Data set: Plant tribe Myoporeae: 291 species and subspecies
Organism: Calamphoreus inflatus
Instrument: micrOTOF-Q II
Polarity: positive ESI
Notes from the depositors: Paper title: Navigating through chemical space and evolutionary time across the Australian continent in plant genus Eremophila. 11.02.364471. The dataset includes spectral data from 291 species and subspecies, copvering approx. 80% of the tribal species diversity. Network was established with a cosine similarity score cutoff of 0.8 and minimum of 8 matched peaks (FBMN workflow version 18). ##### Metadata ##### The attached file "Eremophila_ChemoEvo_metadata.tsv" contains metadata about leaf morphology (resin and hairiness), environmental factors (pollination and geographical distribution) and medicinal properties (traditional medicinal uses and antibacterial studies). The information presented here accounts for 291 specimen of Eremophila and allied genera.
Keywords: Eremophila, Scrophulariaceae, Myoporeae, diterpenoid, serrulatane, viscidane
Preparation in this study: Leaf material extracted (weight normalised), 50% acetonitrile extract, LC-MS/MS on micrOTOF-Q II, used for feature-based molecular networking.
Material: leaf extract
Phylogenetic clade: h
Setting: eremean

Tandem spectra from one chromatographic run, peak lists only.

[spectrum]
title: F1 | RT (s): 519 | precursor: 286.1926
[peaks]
81.070 ... 58
86.061 ... 15
95.089 ... 31
104.068 ... 18
105.032 ... 6
105.066 ... 9
109.102 ... 11
123.077 ... 7
137.131 ... 100
147.113 ... 15

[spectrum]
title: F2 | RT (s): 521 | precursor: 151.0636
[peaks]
67.053 ... 16
77.037 ... 30
79.052 ... 40
91.054 ... 18
95.085 ... 14
103.052 ... 22
105.067 ... 14
107.049 ... 90
108.055 ... 85
123.080 ... 100

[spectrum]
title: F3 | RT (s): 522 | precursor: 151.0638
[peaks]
67.054 ... 14
77.037 ... 24
79.053 ... 26
91.053 ... 16
105.067 ... 22
107.049 ... 81
108.057 ... 78
121.065 ... 16
122.070 ... 13
123.080 ... 100

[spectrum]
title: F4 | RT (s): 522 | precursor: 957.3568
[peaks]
105.069 ... 4
133.064 ... 91
134.068 ... 9
151.074 ... 100
152.078 ... 9
169.086 ... 14
313.126 ... 24
317.132 ... 8
331.138 ... 11
479.188 ... 6

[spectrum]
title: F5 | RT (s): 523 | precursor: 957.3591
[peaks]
133.064 ... 78
134.068 ... 7
151.075 ... 100
152.079 ... 9
169.086 ... 13
311.113 ... 4
313.126 ... 21
317.136 ... 8
331.137 ... 10
479.185 ... 7

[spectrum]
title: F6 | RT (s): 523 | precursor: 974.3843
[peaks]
133.064 ... 95
151.075 ... 100
167.070 ... 14
313.123 ... 27
317.135 ... 20
329.118 ... 12
331.139 ... 20
479.189 ... 55
480.190 ... 11
496.215 ... 35

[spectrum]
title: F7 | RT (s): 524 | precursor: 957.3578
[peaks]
133.064 ... 86
134.068 ... 7
151.075 ... 100
152.078 ... 9
169.086 ... 13
311.109 ... 4
313.127 ... 21
317.138 ... 7
331.137 ... 12
479.188 ... 5

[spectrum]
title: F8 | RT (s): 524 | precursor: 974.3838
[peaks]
133.064 ... 97
151.075 ... 100
167.071 ... 13
169.084 ... 16
313.127 ... 28
317.137 ... 18
331.136 ... 23
479.192 ... 56
480.198 ... 14
496.216 ... 27

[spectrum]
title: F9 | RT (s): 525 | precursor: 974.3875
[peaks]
133.064 ... 83
151.075 ... 100
169.085 ... 16
313.128 ... 31
317.135 ... 21
331.139 ... 29
479.188 ... 49
480.196 ... 12
496.218 ... 29
497.212 ... 13

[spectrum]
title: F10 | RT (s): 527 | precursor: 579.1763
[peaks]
105.032 ... 5
119.050 ... 3
131.049 ... 14
147.043 ... 100
148.048 ... 7
165.055 ... 9
253.087 ... 5
291.086 ... 7
309.098 ... 11
310.102 ... 3

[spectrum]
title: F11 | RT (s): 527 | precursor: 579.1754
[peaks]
105.033 ... 3
119.043 ... 3
131.048 ... 17
147.043 ... 100
148.045 ... 10
149.058 ... 3
165.054 ... 9
253.086 ... 4
291.083 ... 14
309.095 ... 16

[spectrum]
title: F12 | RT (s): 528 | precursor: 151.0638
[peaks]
67.053 ... 10
77.038 ... 23
79.053 ... 25
93.069 ... 10
103.054 ... 8
107.048 ... 100
108.056 ... 51
121.063 ... 14
123.079 ... 87
124.078 ... 9

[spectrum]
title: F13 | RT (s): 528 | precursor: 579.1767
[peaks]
105.032 ... 5
119.048 ... 3
131.048 ... 20
147.044 ... 100
148.046 ... 9
149.057 ... 3
165.055 ... 7
291.084 ... 10
309.096 ... 19
310.100 ... 4

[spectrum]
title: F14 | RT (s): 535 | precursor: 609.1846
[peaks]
131.048 ... 14
132.049 ... 2
145.025 ... 2
177.054 ... 100
178.057 ... 14
195.064 ... 3
253.081 ... 5
321.093 ... 6
339.105 ... 13
340.112 ... 3

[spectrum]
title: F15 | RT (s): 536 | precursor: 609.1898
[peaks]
105.032 ... 3
131.049 ... 14
177.054 ... 100
178.058 ... 10
195.065 ... 3
253.086 ... 5
321.097 ... 5
339.105 ... 13
340.111 ... 2

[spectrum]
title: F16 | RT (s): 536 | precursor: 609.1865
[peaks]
105.033 ... 3
131.048 ... 12
145.028 ... 2
177.054 ... 100
178.058 ... 10
253.085 ... 4
321.096 ... 4
339.107 ... 13
340.105 ... 2

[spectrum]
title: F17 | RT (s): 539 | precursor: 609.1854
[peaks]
105.033 ... 4
131.048 ... 11
137.058 ... 2
177.054 ... 100
178.056 ... 9
195.063 ... 2
253.083 ... 4
321.096 ... 7
339.103 ... 13
340.103 ... 2

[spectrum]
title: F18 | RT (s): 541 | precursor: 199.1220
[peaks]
79.054 ... 80
81.069 ... 100
83.048 ... 81
93.070 ... 70
95.084 ... 25
97.065 ... 36
105.070 ... 21
107.084 ... 41
125.060 ... 27
135.117 ... 33

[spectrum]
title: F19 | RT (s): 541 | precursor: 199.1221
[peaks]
79.054 ... 90
81.069 ... 66
83.048 ... 100
93.069 ... 44
95.086 ... 35
97.064 ... 31
107.047 ... 18
107.086 ... 43
125.060 ... 27
135.116 ... 29

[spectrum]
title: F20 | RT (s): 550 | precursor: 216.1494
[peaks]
69.069 ... 9
85.065 ... 29
86.067 ... 5
97.064 ... 100
98.066 ... 14
157.089 ... 4

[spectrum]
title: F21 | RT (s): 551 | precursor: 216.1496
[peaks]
57.072 ... 4
69.068 ... 13
85.064 ... 43
93.074 ... 4
97.064 ... 100
98.070 ... 10
145.100 ... 6

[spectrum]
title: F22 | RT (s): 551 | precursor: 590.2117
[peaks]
79.057 ... 6
105.032 ... 17
121.066 ... 36
131.047 ... 9
149.060 ... 100
150.060 ... 11
270.264 ... 5
271.099 ... 31
272.116 ... 7
397.153 ... 6

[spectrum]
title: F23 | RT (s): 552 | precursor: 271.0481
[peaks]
77.037 ... 54
79.054 ... 42
81.069 ... 51
91.055 ... 37
93.069 ... 100
103.051 ... 31
105.035 ... 91
107.085 ... 33
121.062 ... 35
137.132 ... 88

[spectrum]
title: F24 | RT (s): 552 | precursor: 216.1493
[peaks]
57.071 ... 5
69.069 ... 10
79.054 ... 8
81.073 ... 5
85.064 ... 25
97.064 ... 100
131.083 ... 3
159.117 ... 4

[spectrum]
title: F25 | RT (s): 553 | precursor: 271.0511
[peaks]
79.052 ... 28
81.069 ... 50
85.067 ... 20
91.054 ... 36
93.071 ... 49
95.084 ... 19
105.033 ... 100
121.065 ... 27
137.134 ... 61
165.124 ... 21

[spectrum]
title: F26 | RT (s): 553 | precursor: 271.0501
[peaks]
79.054 ... 41
81.073 ... 26
85.063 ... 43
91.059 ... 46
93.068 ... 100
95.089 ... 29
105.034 ... 65
107.086 ... 27
121.063 ... 60
137.130 ... 93

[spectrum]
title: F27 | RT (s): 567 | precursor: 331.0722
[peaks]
81.033 ... 45
81.072 ... 39
121.066 ... 42
149.057 ... 36
150.074 ... 63
167.069 ... 69
270.052 ... 96
315.053 ... 100
316.054 ... 83
317.066 ... 65

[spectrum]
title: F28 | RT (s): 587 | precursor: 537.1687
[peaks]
85.027 ... 12
105.033 ... 100
109.028 ... 12
121.066 ... 27
123.044 ... 19
127.039 ... 29
131.048 ... 24
149.058 ... 19
249.077 ... 59
267.085 ... 42

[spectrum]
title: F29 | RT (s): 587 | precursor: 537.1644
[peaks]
105.033 ... 100
121.064 ... 13
123.041 ... 11
127.040 ... 18
131.048 ... 25
145.048 ... 11
149.061 ... 19
249.075 ... 61
253.081 ... 12
267.087 ... 34

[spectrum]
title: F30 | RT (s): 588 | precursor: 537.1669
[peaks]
103.054 ... 10
105.033 ... 100
121.065 ... 19
123.043 ... 18
127.038 ... 14
131.048 ... 34
149.058 ... 18
249.074 ... 58
250.078 ... 10
267.085 ... 42

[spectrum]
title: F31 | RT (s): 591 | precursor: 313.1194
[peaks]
79.054 ... 11
83.047 ... 7
91.052 ... 6
95.085 ... 21
105.069 ... 16
107.095 ... 5
123.081 ... 6
133.063 ... 29
151.077 ... 100
152.080 ... 15

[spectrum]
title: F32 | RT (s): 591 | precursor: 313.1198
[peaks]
79.051 ... 7
91.053 ... 6
95.084 ... 15
105.069 ... 15
106.078 ... 4
107.087 ... 8
133.063 ... 15
134.066 ... 4
151.076 ... 100
152.079 ... 11

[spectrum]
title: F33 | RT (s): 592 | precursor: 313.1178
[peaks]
79.054 ... 8
85.027 ... 5
91.053 ... 6
95.085 ... 9
105.069 ... 13
107.083 ... 11
123.079 ... 5
133.064 ... 19
151.075 ... 100
152.076 ... 9

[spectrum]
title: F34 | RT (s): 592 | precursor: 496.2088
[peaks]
123.081 ... 6
133.062 ... 10
133.887 ... 2
151.075 ... 100
152.077 ... 10
153.078 ... 3
322.862 ... 2

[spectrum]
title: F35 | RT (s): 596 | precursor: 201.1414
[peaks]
67.053 ... 10
69.068 ... 18
79.053 ... 8
81.070 ... 100
95.085 ... 65
105.070 ... 13
107.085 ... 8
109.102 ... 12
137.132 ... 33
145.098 ... 7

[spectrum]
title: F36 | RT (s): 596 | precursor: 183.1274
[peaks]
67.054 ... 21
69.070 ... 23
79.053 ... 13
81.070 ... 100
93.068 ... 6
95.084 ... 69
96.090 ... 6
105.070 ... 16
109.101 ... 16
137.132 ... 22

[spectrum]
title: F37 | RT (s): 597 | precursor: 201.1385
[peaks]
67.055 ... 10
69.069 ... 20
79.054 ... 9
81.069 ... 100
85.063 ... 7
95.085 ... 75
105.069 ... 8
107.085 ... 7
109.099 ... 11
137.132 ... 28

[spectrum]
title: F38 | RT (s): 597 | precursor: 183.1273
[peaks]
67.053 ... 19
69.070 ... 16
79.053 ... 10
81.069 ... 100
82.073 ... 7
93.072 ... 6
95.085 ... 85
105.068 ... 8
109.100 ... 13
137.131 ... 21

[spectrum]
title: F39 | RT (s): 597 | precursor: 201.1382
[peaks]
67.054 ... 9
69.069 ... 15
79.053 ... 7
81.069 ... 100
82.073 ... 6
85.064 ... 7
95.086 ... 64
105.070 ... 7
109.101 ... 8
137.132 ... 27

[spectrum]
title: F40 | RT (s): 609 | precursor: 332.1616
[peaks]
85.064 ... 10
151.039 ... 5
179.033 ... 4
187.112 ... 4
233.120 ... 5
273.039 ... 5
301.034 ... 21
302.045 ... 5
316.057 ... 100
317.060 ... 18

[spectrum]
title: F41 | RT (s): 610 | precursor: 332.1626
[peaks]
81.068 ... 11
85.065 ... 38
93.070 ... 9
121.099 ... 9
151.041 ... 19
233.120 ... 9
301.034 ... 24
302.035 ... 14
316.058 ... 100
317.060 ... 18

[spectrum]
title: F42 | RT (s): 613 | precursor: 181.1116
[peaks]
79.054 ... 38
81.070 ... 32
91.054 ... 37
93.070 ... 77
95.085 ... 57
105.068 ... 36
107.085 ... 100
121.100 ... 71
135.115 ... 69
163.111 ... 27

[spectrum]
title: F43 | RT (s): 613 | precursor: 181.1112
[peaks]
79.055 ... 35
81.069 ... 43
91.054 ... 35
93.070 ... 84
95.085 ... 50
105.070 ... 30
107.085 ... 100
119.083 ... 30
121.100 ... 52
135.117 ... 58

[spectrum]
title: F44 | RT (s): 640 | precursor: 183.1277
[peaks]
67.053 ... 18
69.071 ... 21
79.053 ... 17
81.070 ... 100
82.075 ... 7
95.085 ... 62
96.091 ... 6
109.099 ... 9
122.105 ... 5
137.132 ... 25

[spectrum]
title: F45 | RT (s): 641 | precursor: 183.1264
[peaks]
67.054 ... 14
69.069 ... 30
79.054 ... 9
81.069 ... 100
82.071 ... 6
95.083 ... 56
105.071 ... 8
109.063 ... 9
109.098 ... 5
137.132 ... 25

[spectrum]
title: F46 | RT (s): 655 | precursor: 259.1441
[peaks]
69.071 ... 8
81.069 ... 95
82.072 ... 11
95.085 ... 66
105.068 ... 11
107.085 ... 13
109.103 ... 9
137.132 ... 100
138.134 ... 17
147.114 ... 8

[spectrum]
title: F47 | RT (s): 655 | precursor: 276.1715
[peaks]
81.070 ... 55
95.085 ... 31
96.088 ... 6
107.084 ... 10
109.101 ... 7
137.132 ... 100
138.133 ... 18
147.117 ... 12
148.121 ... 5
165.130 ... 6

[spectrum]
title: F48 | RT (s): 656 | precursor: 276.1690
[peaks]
69.067 ... 7
81.069 ... 64
82.072 ... 6
95.086 ... 33
107.084 ... 6
109.101 ... 19
137.132 ... 100
138.137 ... 6
147.123 ... 6
165.125 ... 9

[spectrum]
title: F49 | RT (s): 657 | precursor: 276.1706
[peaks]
81.069 ... 55
95.084 ... 22
107.087 ... 4
109.102 ... 13
121.099 ... 4
123.116 ... 3
137.133 ... 100
138.133 ... 10
147.118 ... 12
165.128 ... 6

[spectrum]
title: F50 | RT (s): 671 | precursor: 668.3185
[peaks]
105.034 ... 17
121.064 ... 26
149.059 ... 94
165.126 ... 10
180.085 ... 11
183.138 ... 57
201.147 ... 100
202.164 ... 14
271.092 ... 69
272.101 ... 8

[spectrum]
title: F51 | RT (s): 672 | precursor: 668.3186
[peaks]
121.065 ... 41
137.131 ... 16
149.061 ... 76
150.066 ... 14
165.124 ... 9
183.138 ... 53
184.141 ... 8
201.149 ... 100
202.155 ... 12
271.097 ... 92

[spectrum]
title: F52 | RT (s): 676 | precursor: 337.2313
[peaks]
85.064 ... 100
93.071 ... 13
95.084 ... 14
107.082 ... 14
113.059 ... 46
121.101 ... 19
123.080 ... 29
147.117 ... 12
173.133 ... 19
191.141 ... 27

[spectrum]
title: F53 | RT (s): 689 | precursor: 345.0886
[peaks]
119.093 ... 7
167.109 ... 6
287.032 ... 6
315.048 ... 7
329.063 ... 8
330.072 ... 100
331.066 ... 15

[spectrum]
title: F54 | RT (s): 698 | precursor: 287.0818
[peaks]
81.069 ... 10
85.063 ... 7
93.069 ... 15
119.045 ... 13
119.084 ... 11
147.043 ... 72
148.047 ... 8
165.093 ... 8
167.034 ... 100
168.039 ... 11

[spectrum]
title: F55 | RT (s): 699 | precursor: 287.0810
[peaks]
85.064 ... 10
91.053 ... 10
93.069 ... 7
119.050 ... 14
121.063 ... 6
147.044 ... 61
165.090 ... 7
167.034 ... 100
168.036 ... 16
285.076 ... 6

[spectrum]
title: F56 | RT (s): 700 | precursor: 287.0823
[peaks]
81.069 ... 7
85.064 ... 6
91.055 ... 6
93.070 ... 13
119.048 ... 13
119.079 ... 5
147.043 ... 63
167.034 ... 100
168.037 ... 8
285.075 ... 15

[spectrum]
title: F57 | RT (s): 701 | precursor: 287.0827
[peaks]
85.063 ... 6
93.069 ... 9
123.043 ... 8
147.047 ... 44
148.048 ... 6
167.033 ... 100
168.034 ... 6
242.056 ... 6
270.049 ... 22
285.076 ... 76

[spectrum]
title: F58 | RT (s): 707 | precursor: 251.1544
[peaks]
79.052 ... 10
81.069 ... 8
91.053 ... 13
95.085 ... 11
105.069 ... 100
107.083 ... 7
131.046 ... 9
133.063 ... 34
151.074 ... 53
152.077 ... 7

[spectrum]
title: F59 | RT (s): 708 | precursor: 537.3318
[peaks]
85.064 ... 12
101.063 ... 5
105.030 ... 5
165.086 ... 6
167.107 ... 9
184.070 ... 6
233.149 ... 31
234.156 ... 5
251.162 ... 100
252.171 ... 13

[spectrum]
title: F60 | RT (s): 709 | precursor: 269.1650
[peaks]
79.054 ... 22
85.064 ... 47
93.068 ... 24
95.084 ... 25
105.069 ... 93
121.104 ... 13
131.085 ... 31
133.061 ... 25
149.096 ... 27
151.074 ... 100

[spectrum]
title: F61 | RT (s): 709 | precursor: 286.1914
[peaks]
85.065 ... 36
105.068 ... 19
133.065 ... 22
151.075 ... 31
153.018 ... 35
161.061 ... 16
242.055 ... 76
243.062 ... 14
270.050 ... 100
271.054 ... 24

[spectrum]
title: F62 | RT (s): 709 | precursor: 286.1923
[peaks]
85.064 ... 37
105.069 ... 15
133.064 ... 22
151.076 ... 31
153.018 ... 36
161.057 ... 17
242.056 ... 59
243.061 ... 13
270.050 ... 100
271.056 ... 15

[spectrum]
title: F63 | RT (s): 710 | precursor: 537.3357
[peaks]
85.062 ... 15
149.097 ... 7
151.083 ... 9
167.105 ... 15
231.131 ... 4
233.151 ... 29
234.152 ... 8
251.163 ... 100
252.164 ... 15
269.177 ... 6

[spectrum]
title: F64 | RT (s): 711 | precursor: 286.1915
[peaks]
85.062 ... 52
97.028 ... 17
105.070 ... 21
133.062 ... 19
151.074 ... 93
153.018 ... 52
161.068 ... 15
242.056 ... 76
270.051 ... 100
271.057 ... 18

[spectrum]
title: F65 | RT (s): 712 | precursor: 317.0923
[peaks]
69.066 ... 5
81.068 ... 5
95.087 ... 4
137.058 ... 6
145.029 ... 24
167.034 ... 100
168.036 ... 11
177.053 ... 70
178.058 ... 12
193.056 ... 6

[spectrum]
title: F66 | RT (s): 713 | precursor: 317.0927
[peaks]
89.037 ... 4
117.036 ... 5
145.031 ... 27
149.063 ... 4
167.034 ... 100
168.035 ... 13
177.055 ... 73
178.054 ... 10
193.048 ... 4
299.089 ... 4

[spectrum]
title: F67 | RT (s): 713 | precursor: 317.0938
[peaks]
95.085 ... 5
117.034 ... 5
137.060 ... 5
145.028 ... 32
153.054 ... 5
167.034 ... 100
168.036 ... 11
177.054 ... 64
178.061 ... 5
193.049 ... 6

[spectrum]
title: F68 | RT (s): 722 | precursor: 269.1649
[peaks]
81.068 ... 85
85.064 ... 100
93.068 ... 34
95.085 ... 32
97.027 ... 79
105.066 ... 27
107.086 ... 42
121.101 ... 28
123.078 ... 26
131.083 ... 31

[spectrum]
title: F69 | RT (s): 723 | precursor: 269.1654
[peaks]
81.070 ... 68
83.011 ... 31
85.064 ... 84
91.053 ... 25
93.072 ... 51
95.086 ... 35
97.027 ... 100
107.087 ... 25
121.097 ... 27
123.113 ... 36

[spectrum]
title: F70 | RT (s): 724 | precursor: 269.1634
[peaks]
81.069 ... 50
83.011 ... 47
85.064 ... 76
93.070 ... 45
95.085 ... 43
97.028 ... 100
107.084 ... 21
121.100 ... 27
137.134 ... 18
167.141 ... 23

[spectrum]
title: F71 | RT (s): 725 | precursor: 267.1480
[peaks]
81.070 ... 67
83.012 ... 100
85.063 ... 45
95.083 ... 37
97.026 ... 78
101.023 ... 42
119.084 ... 36
121.100 ... 30
137.133 ... 26
165.090 ... 30

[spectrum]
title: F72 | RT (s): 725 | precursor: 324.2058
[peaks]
72.080 ... 5
123.114 ... 5
150.128 ... 11
178.120 ... 10
250.215 ... 33
251.216 ... 7
278.209 ... 100
279.213 ... 17
279.284 ... 4
296.224 ... 9

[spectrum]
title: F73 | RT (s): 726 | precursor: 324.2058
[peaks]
85.063 ... 6
95.079 ... 3
150.129 ... 14
178.122 ... 7
194.156 ... 5
250.216 ... 42
251.215 ... 10
278.211 ... 100
279.212 ... 19
296.223 ... 5

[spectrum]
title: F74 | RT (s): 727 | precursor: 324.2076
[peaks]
85.061 ... 5
107.085 ... 4
150.125 ... 12
178.123 ... 9
194.155 ... 4
250.216 ... 39
251.214 ... 6
278.210 ... 100
279.219 ... 18
280.214 ... 5

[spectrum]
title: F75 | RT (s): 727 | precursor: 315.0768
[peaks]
167.030 ... 8
191.103 ... 3
272.073 ... 11
300.062 ... 100
301.068 ... 13

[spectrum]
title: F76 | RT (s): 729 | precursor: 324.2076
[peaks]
85.063 ... 7
107.086 ... 5
108.085 ... 5
150.126 ... 6
178.121 ... 6
250.217 ... 42
250.263 ... 6
251.217 ... 7
278.210 ... 100
279.215 ... 19

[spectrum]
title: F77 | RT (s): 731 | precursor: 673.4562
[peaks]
255.214 ... 2
283.209 ... 3
301.215 ... 15
302.217 ... 4
319.224 ... 100
320.229 ... 21
321.229 ... 2

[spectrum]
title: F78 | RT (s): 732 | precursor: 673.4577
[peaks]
255.209 ... 2
283.206 ... 3
301.215 ... 13
302.220 ... 3
319.226 ... 100
320.230 ... 20

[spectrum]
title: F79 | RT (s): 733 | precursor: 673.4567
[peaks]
283.204 ... 3
301.213 ... 11
302.216 ... 3
319.225 ... 100
320.228 ... 19

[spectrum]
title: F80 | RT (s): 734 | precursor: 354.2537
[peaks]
81.070 ... 39
123.116 ... 38
139.110 ... 33
147.117 ... 34
151.110 ... 35
175.114 ... 45
255.211 ... 33
283.203 ... 38
301.219 ... 76
319.224 ... 100

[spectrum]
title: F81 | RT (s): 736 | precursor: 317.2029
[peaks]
81.069 ... 99
93.069 ... 58
95.085 ... 100
105.070 ... 51
107.085 ... 52
109.100 ... 46
119.085 ... 57
147.117 ... 46
175.110 ... 97
175.145 ... 47

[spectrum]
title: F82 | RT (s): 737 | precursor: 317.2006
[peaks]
69.069 ... 47
81.069 ... 100
93.070 ... 54
95.087 ... 82
105.069 ... 59
107.087 ... 52
119.085 ... 51
123.114 ... 56
147.115 ... 54
175.112 ... 88

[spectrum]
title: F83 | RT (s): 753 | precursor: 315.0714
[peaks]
257.039 ... 2
272.064 ... 2
285.041 ... 4
299.053 ... 4
300.062 ... 100
301.065 ... 15

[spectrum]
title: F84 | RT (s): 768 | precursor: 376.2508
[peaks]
137.136 ... 28
163.074 ... 54
209.131 ... 59
218.126 ... 30
289.187 ... 24
292.200 ... 80
293.181 ... 78
302.183 ... 100
303.194 ... 43
358.255 ... 28

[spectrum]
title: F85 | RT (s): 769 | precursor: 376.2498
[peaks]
209.127 ... 43
275.167 ... 22
292.197 ... 78
293.194 ... 68
294.187 ... 18
302.183 ... 100
303.194 ... 19
358.246 ... 20
358.301 ... 12
359.237 ... 12

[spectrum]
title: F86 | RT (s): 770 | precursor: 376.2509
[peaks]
209.127 ... 31
210.125 ... 8
218.130 ... 10
275.172 ... 18
292.203 ... 62
293.185 ... 68
294.215 ... 10
302.186 ... 100
303.190 ... 20
358.248 ... 9

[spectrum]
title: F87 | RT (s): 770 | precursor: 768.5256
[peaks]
376.257 ... 100
377.259 ... 19
377.349 ... 3
378.257 ... 3
393.284 ... 60
394.287 ... 16
395.275 ... 3
648.750 ... 3

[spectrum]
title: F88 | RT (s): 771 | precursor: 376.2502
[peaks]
126.050 ... 10
209.130 ... 35
210.128 ... 8
275.174 ... 9
292.201 ... 68
293.189 ... 55
294.188 ... 14
302.184 ... 100
303.188 ... 24
358.253 ... 19

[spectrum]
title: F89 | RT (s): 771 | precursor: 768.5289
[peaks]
376.258 ... 100
376.701 ... 2
377.259 ... 24
377.369 ... 4
378.291 ... 2
393.285 ... 67
394.286 ... 21
395.282 ... 4
396.266 ... 3
491.279 ... 2

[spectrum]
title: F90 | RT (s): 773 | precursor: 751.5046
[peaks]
149.056 ... 13
221.181 ... 6
253.085 ... 6
287.095 ... 5
376.258 ... 100
377.264 ... 24
381.280 ... 7
394.268 ... 6
394.326 ... 5

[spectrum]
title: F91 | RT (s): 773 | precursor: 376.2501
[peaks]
125.072 ... 7
209.128 ... 47
218.132 ... 11
275.171 ... 18
292.202 ... 72
293.186 ... 70
294.189 ... 15
302.183 ... 100
303.189 ... 21
358.246 ... 12

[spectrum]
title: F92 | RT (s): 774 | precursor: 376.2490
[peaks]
209.127 ... 37
210.112 ... 12
218.132 ... 10
275.172 ... 13
292.200 ... 73
293.188 ... 78
294.190 ... 17
302.183 ... 100
303.186 ... 29
358.252 ... 14

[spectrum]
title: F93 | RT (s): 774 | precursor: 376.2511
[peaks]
209.127 ... 33
210.132 ... 8
218.127 ... 10
275.178 ... 9
292.202 ... 66
293.189 ... 54
294.200 ... 9
302.183 ... 100
303.186 ... 25
358.244 ... 13

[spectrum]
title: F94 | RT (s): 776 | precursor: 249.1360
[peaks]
79.050 ... 6
81.070 ... 5
83.049 ... 31
84.054 ... 5
91.055 ... 5
95.012 ... 100
95.049 ... 4
119.083 ... 12
121.101 ... 5
147.082 ... 17

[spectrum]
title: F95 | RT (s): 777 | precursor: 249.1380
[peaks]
79.054 ... 6
83.049 ... 38
91.052 ... 5
95.013 ... 100
96.110 ... 5
119.085 ... 7
121.102 ... 8
129.069 ... 5
147.079 ... 23
151.075 ... 6

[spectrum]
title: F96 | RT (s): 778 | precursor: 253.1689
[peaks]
69.070 ... 30
79.055 ... 41
81.069 ... 57
85.063 ... 95
91.053 ... 44
93.069 ... 43
105.070 ... 19
107.085 ... 100
131.051 ... 25
135.081 ... 37

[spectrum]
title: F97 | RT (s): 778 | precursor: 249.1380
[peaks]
81.069 ... 6
83.049 ... 31
93.070 ... 6
95.012 ... 100
96.018 ... 5
119.084 ... 11
121.100 ... 7
129.068 ... 7
147.079 ... 20
151.075 ... 4

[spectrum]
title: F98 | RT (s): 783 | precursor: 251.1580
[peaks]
79.053 ... 10
81.068 ... 7
83.048 ... 30
85.061 ... 8
93.069 ... 9
95.013 ... 100
96.015 ... 6
107.084 ... 8
121.099 ... 13
147.081 ... 23

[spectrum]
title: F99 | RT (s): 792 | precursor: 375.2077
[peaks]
83.050 ... 81
95.048 ... 100
96.055 ... 52
113.092 ... 38
192.150 ... 33
201.126 ... 86
292.200 ... 35
293.180 ... 41
297.181 ... 36
315.194 ... 54

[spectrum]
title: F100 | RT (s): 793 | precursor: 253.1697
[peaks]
67.055 ... 26
79.054 ... 35
81.070 ... 29
85.064 ... 23
91.054 ... 24
93.069 ... 15
107.085 ... 100
109.100 ... 17
111.045 ... 24
125.095 ... 24

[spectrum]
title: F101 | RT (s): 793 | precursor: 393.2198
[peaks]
83.050 ... 14
95.051 ... 28
133.099 ... 26
191.144 ... 46
201.127 ... 40
219.139 ... 24
255.153 ... 13
297.167 ... 31
376.258 ... 100
377.261 ... 29

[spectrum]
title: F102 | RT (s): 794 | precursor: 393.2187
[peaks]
95.047 ... 31
133.099 ... 19
175.148 ... 30
191.142 ... 53
201.124 ... 53
219.138 ... 42
255.157 ... 18
297.171 ... 39
376.258 ... 100
377.275 ... 20

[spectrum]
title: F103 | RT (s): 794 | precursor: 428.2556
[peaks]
95.051 ... 55
113.096 ... 69
175.148 ... 40
191.142 ... 44
201.127 ... 100
219.137 ... 53
237.147 ... 22
297.176 ... 70
315.191 ... 43
375.214 ... 42

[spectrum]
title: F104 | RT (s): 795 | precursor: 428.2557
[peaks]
95.049 ... 65
113.097 ... 56
175.145 ... 31
191.142 ... 51
201.127 ... 100
219.135 ... 56
237.148 ... 26
297.172 ... 80
315.193 ... 46
375.207 ... 31

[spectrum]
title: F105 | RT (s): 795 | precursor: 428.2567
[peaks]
95.049 ... 57
113.099 ... 39
175.148 ... 35
191.142 ... 91
201.128 ... 100
219.138 ... 56
237.146 ... 41
297.174 ... 91
315.189 ... 42
375.213 ... 30

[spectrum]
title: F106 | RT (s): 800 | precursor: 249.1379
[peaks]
83.048 ... 9
85.064 ... 69
95.013 ... 100
95.084 ... 7
96.017 ... 12
147.083 ... 7
165.091 ... 11

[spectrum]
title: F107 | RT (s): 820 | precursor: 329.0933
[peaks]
119.094 ... 22
163.082 ... 22
313.066 ... 100
314.077 ... 88

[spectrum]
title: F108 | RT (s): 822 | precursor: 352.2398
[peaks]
93.068 ... 9
107.084 ... 8
109.102 ... 6
121.101 ... 8
133.100 ... 11
151.110 ... 7
229.122 ... 6
278.242 ... 21
306.245 ... 100
307.244 ... 19

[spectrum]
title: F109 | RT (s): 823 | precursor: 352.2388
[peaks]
93.074 ... 5
119.080 ... 5
123.114 ... 6
131.087 ... 5
147.111 ... 6
151.131 ... 7
222.182 ... 5
278.248 ... 13
306.242 ... 100
307.239 ... 31

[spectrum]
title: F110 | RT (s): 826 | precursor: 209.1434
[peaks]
69.070 ... 10
71.013 ... 100
71.049 ... 3
79.051 ... 3
81.069 ... 8
83.086 ... 19
84.086 ... 4
97.027 ... 3
97.097 ... 5
105.066 ... 3

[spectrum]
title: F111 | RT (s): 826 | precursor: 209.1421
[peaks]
69.071 ... 10
71.012 ... 100
72.015 ... 5
73.016 ... 3
81.070 ... 7
83.084 ... 33
84.088 ... 3
95.047 ... 5
107.096 ... 4
124.122 ... 3

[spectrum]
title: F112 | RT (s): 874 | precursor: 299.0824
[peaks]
86.090 ... 19
111.048 ... 18
161.057 ... 55
167.034 ... 100
257.077 ... 18
284.068 ... 31

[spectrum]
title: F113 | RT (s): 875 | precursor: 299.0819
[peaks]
133.066 ... 22
139.024 ... 18
161.057 ... 22
161.131 ... 14
167.032 ... 65
256.073 ... 95
283.315 ... 15
284.063 ... 100
284.104 ... 42
285.067 ... 20

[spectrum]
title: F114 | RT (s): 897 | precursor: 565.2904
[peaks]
67.055 ... 7
81.071 ... 19
107.083 ... 8
137.132 ... 100
138.133 ... 16
147.116 ... 23
165.127 ... 33
177.106 ... 7
183.136 ... 30
371.239 ... 7

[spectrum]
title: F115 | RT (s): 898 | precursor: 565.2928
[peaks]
81.069 ... 23
85.064 ... 9
95.083 ... 12
109.101 ... 9
137.132 ... 100
138.134 ... 9
147.120 ... 19
165.129 ... 42
166.130 ... 9
183.140 ... 25

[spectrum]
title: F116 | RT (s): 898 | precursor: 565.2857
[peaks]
81.070 ... 28
95.087 ... 9
137.133 ... 100
138.135 ... 12
147.113 ... 16
165.126 ... 37
166.133 ... 9
183.135 ... 17
371.223 ... 10
529.298 ... 8

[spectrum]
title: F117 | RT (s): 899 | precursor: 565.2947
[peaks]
81.069 ... 13
85.064 ... 6
95.084 ... 6
107.084 ... 8
137.130 ... 100
138.132 ... 10
147.119 ... 12
165.130 ... 51
166.130 ... 7
183.137 ... 22

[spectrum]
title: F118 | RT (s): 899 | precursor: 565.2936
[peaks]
81.067 ... 17
85.069 ... 9
95.083 ... 10
109.097 ... 10
137.132 ... 100
138.138 ... 15
147.115 ... 12
165.125 ... 61
166.132 ... 10
183.139 ... 29
